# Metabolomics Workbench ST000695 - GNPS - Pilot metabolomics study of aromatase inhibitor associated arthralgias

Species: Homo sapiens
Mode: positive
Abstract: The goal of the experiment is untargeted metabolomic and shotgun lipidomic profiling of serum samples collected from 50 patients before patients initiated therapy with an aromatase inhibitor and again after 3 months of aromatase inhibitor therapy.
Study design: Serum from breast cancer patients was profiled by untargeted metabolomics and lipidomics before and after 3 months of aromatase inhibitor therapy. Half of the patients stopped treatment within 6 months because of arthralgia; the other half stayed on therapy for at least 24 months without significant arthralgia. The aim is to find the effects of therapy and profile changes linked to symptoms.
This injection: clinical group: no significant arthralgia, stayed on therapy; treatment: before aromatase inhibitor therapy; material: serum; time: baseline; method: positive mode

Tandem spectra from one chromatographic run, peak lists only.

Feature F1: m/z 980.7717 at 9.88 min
980.7624 Th / 999
786.5989 Th / 260
898.6937 Th / 168
635.5077 Th / 153
647.5049 Th / 57
963.7265 Th / 55
683.5173 Th / 38
945.8361 Th / 30
385.2752 Th / 25
963.8204 Th / 24
184.0759 Th / 24
635.4625 Th / 17
145.1014 Th / 16
963.7606 Th / 15
874.7018 Th / 14
786.6426 Th / 13
945.7626 Th / 13
621.4972 Th / 13

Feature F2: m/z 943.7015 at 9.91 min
624.5057 Th / 999
598.4858 Th / 856
623.5032 Th / 485
597.4863 Th / 444
926.7283 Th / 286
670.4886 Th / 222
313.2746 Th / 131
622.4901 Th / 125
669.4911 Th / 90
621.4868 Th / 74
314.2792 Th / 69
285.2232 Th / 60
201.1641 Th / 59
311.2435 Th / 56
644.4759 Th / 55
267.2102 Th / 53
940.7287 Th / 47
643.4741 Th / 43

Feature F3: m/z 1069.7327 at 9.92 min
1069.7443 Th / 999
195.0361 Th / 674
875.7038 Th / 371
874.7065 Th / 75
911.7236 Th / 46
923.7230 Th / 40
116.9698 Th / 38
1009.5803 Th / 28
873.6962 Th / 26
1009.6856 Th / 24
899.6998 Th / 24
793.7034 Th / 21
875.7578 Th / 21
1016.6966 Th / 20
924.7198 Th / 19
823.6967 Th / 18
184.0737 Th / 17
251.1819 Th / 17

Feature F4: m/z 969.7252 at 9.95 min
624.5061 Th / 999
650.5208 Th / 860
623.5024 Th / 564
649.5176 Th / 436
952.7440 Th / 356
670.4898 Th / 184
339.2896 Th / 175
648.5064 Th / 172
340.2914 Th / 88
647.5044 Th / 81
669.4834 Th / 77
195.0349 Th / 46
966.6558 Th / 45
672.5085 Th / 44
201.1645 Th / 40
622.4885 Th / 39
311.2381 Th / 39
337.2745 Th / 34

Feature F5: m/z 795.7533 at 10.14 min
550.4913 Th / 999
522.4594 Th / 990
496.4441 Th / 670
521.4555 Th / 497
524.4747 Th / 480
578.5214 Th / 471
549.4859 Th / 437
495.4411 Th / 403
523.4714 Th / 233
577.5175 Th / 150
552.5056 Th / 90
551.5008 Th / 41
494.4281 Th / 38
606.5478 Th / 36
778.6912 Th / 35
493.4284 Th / 25
536.4727 Th / 23

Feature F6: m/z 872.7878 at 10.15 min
855.7324 Th / 999
577.5101 Th / 972
575.4977 Th / 828
576.5057 Th / 797
599.4940 Th / 790
573.4810 Th / 504
598.4879 Th / 489
601.5092 Th / 438
550.4901 Th / 432
574.4907 Th / 401
551.4924 Th / 400
600.5062 Th / 303
579.5237 Th / 261
572.4714 Th / 257
578.5192 Th / 241
549.4857 Th / 158
603.5278 Th / 126
597.4862 Th / 123

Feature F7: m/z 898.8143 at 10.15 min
881.7491 Th / 999
601.5117 Th / 847
603.5261 Th / 798
599.4967 Th / 729
602.5214 Th / 691
600.5067 Th / 536
598.4901 Th / 529
576.5055 Th / 157
577.5101 Th / 150
597.4858 Th / 150
625.5103 Th / 133
863.7373 Th / 118
605.5430 Th / 116
627.5270 Th / 95
604.5358 Th / 89
624.5070 Th / 83
551.4940 Th / 72
575.4999 Th / 70

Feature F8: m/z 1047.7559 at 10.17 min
1047.7520 Th / 999
195.0363 Th / 903
853.7145 Th / 307
852.7114 Th / 104
116.9691 Th / 48
820.7151 Th / 18

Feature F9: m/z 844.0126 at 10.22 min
825.6643 Th / 999
578.5135 Th / 697
546.5396 Th / 542
544.5320 Th / 541
577.5222 Th / 487
184.0737 Th / 472
631.9977 Th / 437
547.4688 Th / 407
285.2425 Th / 294
549.4999 Th / 272
544.5518 Th / 270
825.7045 Th / 166

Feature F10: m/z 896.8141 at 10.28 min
577.5185 Th / 999
623.5031 Th / 496
551.5038 Th / 436
879.7418 Th / 325
575.5036 Th / 305
597.4880 Th / 278
313.2747 Th / 91
599.5023 Th / 88
339.2897 Th / 77
625.5170 Th / 73
285.2221 Th / 71
549.4853 Th / 58
601.5182 Th / 50
267.2116 Th / 46
201.1646 Th / 38
893.8842 Th / 29
861.7311 Th / 26
311.2399 Th / 25

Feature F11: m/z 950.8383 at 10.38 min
604.5372 Th / 999
605.5411 Th / 982
651.5266 Th / 529
933.7793 Th / 504
603.5330 Th / 377
650.5203 Th / 285
653.5432 Th / 169
649.5157 Th / 148
601.5184 Th / 125
631.5624 Th / 62
648.5079 Th / 57
652.5355 Th / 46
339.2887 Th / 46
311.2379 Th / 45
575.5007 Th / 45
947.7432 Th / 44
312.2397 Th / 42
627.5295 Th / 40

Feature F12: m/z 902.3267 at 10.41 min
902.3226 Th / 999
597.8651 Th / 646
602.5190 Th / 554
613.8903 Th / 375
603.5251 Th / 331
604.5322 Th / 303
601.5147 Th / 229
884.7772 Th / 178
578.5294 Th / 175
580.5294 Th / 131
627.5186 Th / 130
600.4979 Th / 112
579.5281 Th / 103
885.7661 Th / 102
605.5352 Th / 93
628.5376 Th / 70
579.5464 Th / 62
577.5120 Th / 58

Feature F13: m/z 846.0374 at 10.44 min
546.5618 Th / 999
548.5833 Th / 894
549.4905 Th / 758
546.4717 Th / 640
828.7306 Th / 430
547.4925 Th / 408
601.5237 Th / 407
547.4675 Th / 369
546.5887 Th / 310
602.5298 Th / 305
573.4868 Th / 298
184.0753 Th / 281
599.4999 Th / 244
828.7853 Th / 239
546.5425 Th / 194
550.5108 Th / 175
548.4762 Th / 175
828.8525 Th / 143

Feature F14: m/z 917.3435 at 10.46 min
612.8836 Th / 999
917.3431 Th / 808
613.8906 Th / 752
611.8797 Th / 212
614.8966 Th / 128
610.8996 Th / 30
914.3956 Th / 27

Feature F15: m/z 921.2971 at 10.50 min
615.8970 Th / 999
616.8997 Th / 893
614.8932 Th / 572
613.8914 Th / 174
617.9009 Th / 34
612.8874 Th / 26
611.8798 Th / 24

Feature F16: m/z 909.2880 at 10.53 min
909.2912 Th / 999
905.7632 Th / 339
605.8386 Th / 186
607.8583 Th / 153
606.8440 Th / 134
604.8451 Th / 94
609.8685 Th / 80
608.8588 Th / 76
608.8786 Th / 56
623.4923 Th / 52
604.8199 Th / 45
611.8692 Th / 42
610.8544 Th / 37
610.8778 Th / 34
612.8925 Th / 32
579.5390 Th / 29
625.5139 Th / 28
601.5291 Th / 28

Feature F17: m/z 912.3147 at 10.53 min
912.3162 Th / 999
608.8570 Th / 214
609.8657 Th / 197
607.8546 Th / 157
610.8729 Th / 144
894.8685 Th / 88
611.8834 Th / 87
591.5343 Th / 79
612.8870 Th / 53
613.8824 Th / 23
613.5173 Th / 19
606.8501 Th / 17
615.5303 Th / 16
625.5309 Th / 16
895.7744 Th / 15
593.5529 Th / 12
264.2661 Th / 11
639.5295 Th / 11

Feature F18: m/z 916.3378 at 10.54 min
916.3398 Th / 999
611.8800 Th / 557
612.8862 Th / 489
613.8912 Th / 185
610.8730 Th / 52
614.8920 Th / 20

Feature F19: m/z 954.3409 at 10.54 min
954.3507 Th / 999
624.5033 Th / 506
634.5844 Th / 459
625.5131 Th / 435
654.5504 Th / 393
760.6061 Th / 365
635.5956 Th / 291
605.5460 Th / 200
937.8365 Th / 196
608.5659 Th / 190
600.5049 Th / 188
607.5532 Th / 179
634.6151 Th / 172
653.5621 Th / 164
937.8223 Th / 157
633.5878 Th / 138
936.8222 Th / 131
623.4916 Th / 128

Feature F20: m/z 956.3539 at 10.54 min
956.3565 Th / 999
939.7903 Th / 108
59.0625 Th / 57
762.5916 Th / 44
939.8359 Th / 42
611.5323 Th / 22
939.8135 Th / 21
657.5283 Th / 12
100.1144 Th / 11

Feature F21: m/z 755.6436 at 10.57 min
755.6397 Th / 999
59.0626 Th / 215
696.5858 Th / 24
670.5507 Th / 24
670.5767 Th / 21
510.4615 Th / 13
737.7260 Th / 12
195.0357 Th / 10
738.5062 Th / 9
695.5865 Th / 9
482.4216 Th / 8
406.2438 Th / 7
738.6424 Th / 6
509.4544 Th / 5

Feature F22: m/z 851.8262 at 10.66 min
578.5228 Th / 999
552.5074 Th / 580
577.5195 Th / 487
551.5038 Th / 316
550.4906 Th / 65
580.5354 Th / 39
549.4873 Th / 34
606.5533 Th / 34

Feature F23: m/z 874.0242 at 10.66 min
574.5927 Th / 999
577.5170 Th / 915
856.8446 Th / 877
578.5219 Th / 791
576.5046 Th / 709
575.5036 Th / 655
574.4866 Th / 442
551.5013 Th / 352
600.4949 Th / 346
576.6063 Th / 342
601.5206 Th / 339
600.5151 Th / 326
856.7448 Th / 315
602.5221 Th / 311
252.2679 Th / 233
573.4860 Th / 233
602.6096 Th / 220
552.5012 Th / 191

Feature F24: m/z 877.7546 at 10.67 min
578.5199 Th / 999
604.5363 Th / 834
577.5168 Th / 773
603.5331 Th / 588
576.5065 Th / 130
860.7769 Th / 101
580.5353 Th / 86
575.5028 Th / 67
606.5510 Th / 61
579.5333 Th / 48
874.9799 Th / 45
265.2530 Th / 39
605.5509 Th / 25

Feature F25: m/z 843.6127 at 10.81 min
195.0357 Th / 999
843.6137 Th / 258
116.9691 Th / 35

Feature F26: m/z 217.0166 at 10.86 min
217.0190 Th / 999
155.0715 Th / 114
173.0806 Th / 85
175.9857 Th / 64
111.0453 Th / 35
83.0508 Th / 33
157.9747 Th / 28
98.9778 Th / 27
158.0093 Th / 26
129.0643 Th / 24
133.9785 Th / 24
115.9615 Th / 22
199.0927 Th / 18
55.0578 Th / 18
101.0632 Th / 17
116.9742 Th / 11
157.0217 Th / 10
127.0769 Th / 9

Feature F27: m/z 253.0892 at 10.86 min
195.0364 Th / 999
116.9687 Th / 750
59.0637 Th / 419
253.0892 Th / 135
134.9794 Th / 63
152.9898 Th / 31
88.9373 Th / 26
114.9538 Th / 26

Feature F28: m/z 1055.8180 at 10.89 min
1055.8187 Th / 999
195.0368 Th / 863
1038.0044 Th / 297
871.7706 Th / 102
1038.9614 Th / 67
866.8094 Th / 66
116.9676 Th / 58
867.8154 Th / 56
579.5369 Th / 56
873.7915 Th / 48
1038.7749 Th / 31
867.8544 Th / 29
1020.0002 Th / 25
604.5177 Th / 24
581.5480 Th / 23
580.5114 Th / 19

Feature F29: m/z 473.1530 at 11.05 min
237.0832 Th / 999
195.0355 Th / 760
473.1578 Th / 266
279.0922 Th / 179
116.9691 Th / 144
59.0621 Th / 53
134.9776 Th / 35
152.9876 Th / 21

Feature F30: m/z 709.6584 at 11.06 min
709.6587 Th / 999
59.0629 Th / 351
195.0360 Th / 64
409.3870 Th / 59
410.3846 Th / 49
691.4608 Th / 39
700.9265 Th / 30
515.2944 Th / 26
253.0911 Th / 22
674.4105 Th / 22
411.4150 Th / 17
314.1872 Th / 15
691.6520 Th / 15
691.7225 Th / 15
59.0839 Th / 15
286.2680 Th / 14
674.4389 Th / 13
138.9451 Th / 10

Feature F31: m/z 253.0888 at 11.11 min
195.0372 Th / 999
116.9683 Th / 639
59.0637 Th / 384
253.0910 Th / 109
134.9786 Th / 61
114.9515 Th / 29
152.9909 Th / 25

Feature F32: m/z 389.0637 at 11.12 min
195.0361 Th / 999
116.9687 Th / 256
371.0524 Th / 204
389.0645 Th / 79
134.9785 Th / 38

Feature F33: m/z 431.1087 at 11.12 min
237.0829 Th / 999
195.0354 Th / 652
116.9674 Th / 150
431.1134 Th / 87
134.9785 Th / 25

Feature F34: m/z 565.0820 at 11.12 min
371.0530 Th / 999
195.0356 Th / 208
565.0809 Th / 125
329.0037 Th / 113
310.9955 Th / 51
353.0427 Th / 46
237.0862 Th / 28
116.9702 Th / 24

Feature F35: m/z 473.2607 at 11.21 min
195.0364 Th / 999
237.0824 Th / 986
473.2631 Th / 954
279.0939 Th / 178
59.0637 Th / 178
116.9669 Th / 174
471.7405 Th / 37
217.0238 Th / 27
134.9798 Th / 27
413.0890 Th / 25
279.1106 Th / 23
413.2639 Th / 21

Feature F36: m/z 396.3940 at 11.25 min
59.0624 Th / 999
149.0237 Th / 520
379.2482 Th / 382
379.2135 Th / 269
378.1858 Th / 205
101.0588 Th / 195
325.2223 Th / 150
249.0801 Th / 146
261.1484 Th / 115
343.2296 Th / 94
351.2428 Th / 79
361.2279 Th / 58
57.0720 Th / 51
195.0352 Th / 50
338.1978 Th / 47
119.0699 Th / 44
71.0872 Th / 43
232.9880 Th / 39

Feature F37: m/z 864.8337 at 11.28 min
864.8252 Th / 999
591.5645 Th / 819
565.5565 Th / 817
563.5375 Th / 240
577.5156 Th / 236
593.5782 Th / 189
847.8079 Th / 155
806.5695 Th / 91
605.5364 Th / 72
549.4785 Th / 48
607.5854 Th / 38
579.5271 Th / 33
619.6022 Th / 30
782.5585 Th / 29
847.7692 Th / 28
593.5356 Th / 21
670.4687 Th / 17

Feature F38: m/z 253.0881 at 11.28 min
195.0373 Th / 999
116.9685 Th / 736
59.0637 Th / 407
134.9783 Th / 50
114.9527 Th / 29
152.9879 Th / 25
88.9368 Th / 24

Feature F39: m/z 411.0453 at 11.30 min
217.0179 Th / 999
411.0457 Th / 190
195.0355 Th / 118

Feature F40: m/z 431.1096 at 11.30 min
237.0834 Th / 999
195.0359 Th / 699
116.9687 Th / 164
431.1122 Th / 108
134.9788 Th / 31

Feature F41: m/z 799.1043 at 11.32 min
411.0468 Th / 999
217.0173 Th / 514
605.0765 Th / 272
799.0996 Th / 166
393.0424 Th / 25
587.0506 Th / 25

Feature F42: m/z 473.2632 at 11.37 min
473.2640 Th / 999
237.0828 Th / 973
195.0365 Th / 921
59.0630 Th / 210
279.0985 Th / 189
116.9689 Th / 169
134.9816 Th / 43
413.0213 Th / 37
217.0181 Th / 30
413.2594 Th / 27
413.3268 Th / 27
152.9915 Th / 26

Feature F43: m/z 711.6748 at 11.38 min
711.6824 Th / 999
640.4260 Th / 374
59.0639 Th / 324
676.4473 Th / 248
195.0397 Th / 113
217.0090 Th / 105
693.7250 Th / 75
411.0546 Th / 29

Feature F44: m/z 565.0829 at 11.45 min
371.0543 Th / 999
195.0356 Th / 253
329.0067 Th / 137
565.0815 Th / 90
310.9955 Th / 59
116.9678 Th / 29
268.9474 Th / 26
353.0430 Th / 21

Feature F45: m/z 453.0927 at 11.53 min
259.0649 Th / 999
453.0913 Th / 371
217.0184 Th / 339
332.9550 Th / 35
392.9777 Th / 26
195.0346 Th / 21
371.1713 Th / 20

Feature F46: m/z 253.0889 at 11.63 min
195.0367 Th / 999
116.9683 Th / 666
59.0633 Th / 430
253.0895 Th / 117
134.9782 Th / 54
114.9522 Th / 24
152.9890 Th / 24
88.9375 Th / 22

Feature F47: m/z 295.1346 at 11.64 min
237.0834 Th / 999
195.0360 Th / 880
116.9680 Th / 461
134.9781 Th / 57
295.1353 Th / 38

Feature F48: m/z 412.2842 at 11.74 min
218.0218 Th / 999
217.0177 Th / 938
395.2624 Th / 303
293.0058 Th / 151
310.9764 Th / 150
232.9830 Th / 143
195.0357 Th / 134
352.0415 Th / 101
371.1671 Th / 76
87.0454 Th / 69
196.0403 Th / 59
394.2586 Th / 57
367.2645 Th / 53
59.0520 Th / 52
100.1131 Th / 44
116.9663 Th / 42
250.9936 Th / 42
175.1318 Th / 41

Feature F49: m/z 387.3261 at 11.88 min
195.0368 Th / 999
387.3248 Th / 801
193.0570 Th / 520
327.0780 Th / 463
327.2301 Th / 285
59.0632 Th / 217
326.9957 Th / 208
369.0354 Th / 189
217.0160 Th / 184
116.9681 Th / 174
287.1450 Th / 133
193.0205 Th / 132
369.3231 Th / 101
370.2625 Th / 88
370.3513 Th / 88
304.9662 Th / 80
370.3322 Th / 69
370.1338 Th / 63

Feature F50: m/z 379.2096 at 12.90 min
362.2538 Th / 999
326.2319 Th / 950
217.0174 Th / 344
344.2430 Th / 306
251.2000 Th / 279
308.2222 Th / 250
233.1903 Th / 112
280.2277 Th / 89
215.1789 Th / 62
318.9731 Th / 55
76.0404 Th / 42
109.1021 Th / 42
95.0863 Th / 39
269.2110 Th / 34
319.0038 Th / 32
135.1164 Th / 30
121.1013 Th / 29
81.0716 Th / 26

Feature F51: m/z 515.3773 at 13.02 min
515.3833 Th / 999
455.0090 Th / 724
239.0010 Th / 371
237.0840 Th / 270
454.9733 Th / 215
195.0355 Th / 180
59.0622 Th / 141
217.0177 Th / 130
455.2192 Th / 109
321.2431 Th / 108
455.1012 Th / 83
498.4629 Th / 74
239.0904 Th / 56
437.2103 Th / 53
321.2076 Th / 48
116.9684 Th / 41
352.8766 Th / 40
457.1067 Th / 39

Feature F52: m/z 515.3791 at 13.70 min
515.3827 Th / 999
455.0098 Th / 865
239.0002 Th / 328
237.0839 Th / 270
195.0374 Th / 202
217.0162 Th / 168
59.0628 Th / 135
437.2151 Th / 115
239.0880 Th / 57
352.8745 Th / 54
457.0973 Th / 52
116.9671 Th / 48
498.4648 Th / 45
321.2353 Th / 44
457.1189 Th / 44
455.2105 Th / 35
455.0831 Th / 35
321.1974 Th / 29

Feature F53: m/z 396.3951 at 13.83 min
59.0630 Th / 999
379.2343 Th / 780
149.0234 Th / 573
396.3948 Th / 381
101.0601 Th / 289
325.2191 Th / 122
378.1881 Th / 97
249.0761 Th / 86
343.2306 Th / 79
261.1483 Th / 77
268.2019 Th / 60
379.3043 Th / 58
361.2302 Th / 56
113.1316 Th / 40
351.2348 Th / 36
71.0880 Th / 30
361.2539 Th / 27
159.1004 Th / 27

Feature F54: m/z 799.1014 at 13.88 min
411.0463 Th / 999
217.0180 Th / 605
605.0743 Th / 301
799.1001 Th / 176
587.0607 Th / 40
393.0343 Th / 27

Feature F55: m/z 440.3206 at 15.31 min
440.3174 Th / 999
423.2628 Th / 170
115.0751 Th / 138
87.0444 Th / 103
203.1305 Th / 92
423.3130 Th / 85
101.0598 Th / 76
195.0345 Th / 51
231.1584 Th / 49
59.0514 Th / 48
423.2422 Th / 47
380.1721 Th / 45
173.1196 Th / 42
246.1080 Th / 29
117.0916 Th / 27
382.2133 Th / 27
347.2478 Th / 26
97.0614 Th / 23

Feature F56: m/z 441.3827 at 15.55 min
441.3829 Th / 999
383.3115 Th / 997
364.1970 Th / 868
59.0623 Th / 606
406.2567 Th / 561
424.2640 Th / 490
195.0336 Th / 465
381.0105 Th / 437
321.2103 Th / 377
259.0612 Th / 306
294.9649 Th / 303
378.1877 Th / 291
217.0127 Th / 280
423.1850 Th / 279
378.1698 Th / 277
299.0081 Th / 270
153.0029 Th / 235
424.3086 Th / 224

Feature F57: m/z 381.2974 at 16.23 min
238.9994 Th / 999
321.0024 Th / 684
381.2961 Th / 594
364.2603 Th / 135
328.2360 Th / 111
303.9736 Th / 81
260.9547 Th / 63
217.0211 Th / 59
195.0358 Th / 56
320.9595 Th / 53
363.9890 Th / 32
364.3141 Th / 30
346.2506 Th / 27
320.9122 Th / 23
116.9655 Th / 22
363.1917 Th / 20
363.2091 Th / 20

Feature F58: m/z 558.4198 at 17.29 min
558.4178 Th / 999
541.3881 Th / 315
233.1751 Th / 142
498.1816 Th / 136
541.4083 Th / 120
117.0893 Th / 111
438.1992 Th / 96
175.1323 Th / 91
523.4572 Th / 87
475.0267 Th / 83
523.4800 Th / 78
195.0399 Th / 66
454.1611 Th / 65
437.9732 Th / 64
217.0150 Th / 56
498.1020 Th / 51
299.2571 Th / 40
462.9921 Th / 33

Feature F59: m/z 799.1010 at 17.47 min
411.0462 Th / 999
217.0181 Th / 579
605.0748 Th / 270
799.1028 Th / 158
587.0560 Th / 40
393.0353 Th / 24

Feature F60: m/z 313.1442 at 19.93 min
149.0231 Th / 999
91.0550 Th / 804
313.1457 Th / 559
205.0892 Th / 214
296.2184 Th / 167
119.0885 Th / 163
294.8743 Th / 95
205.0781 Th / 60
252.9518 Th / 44
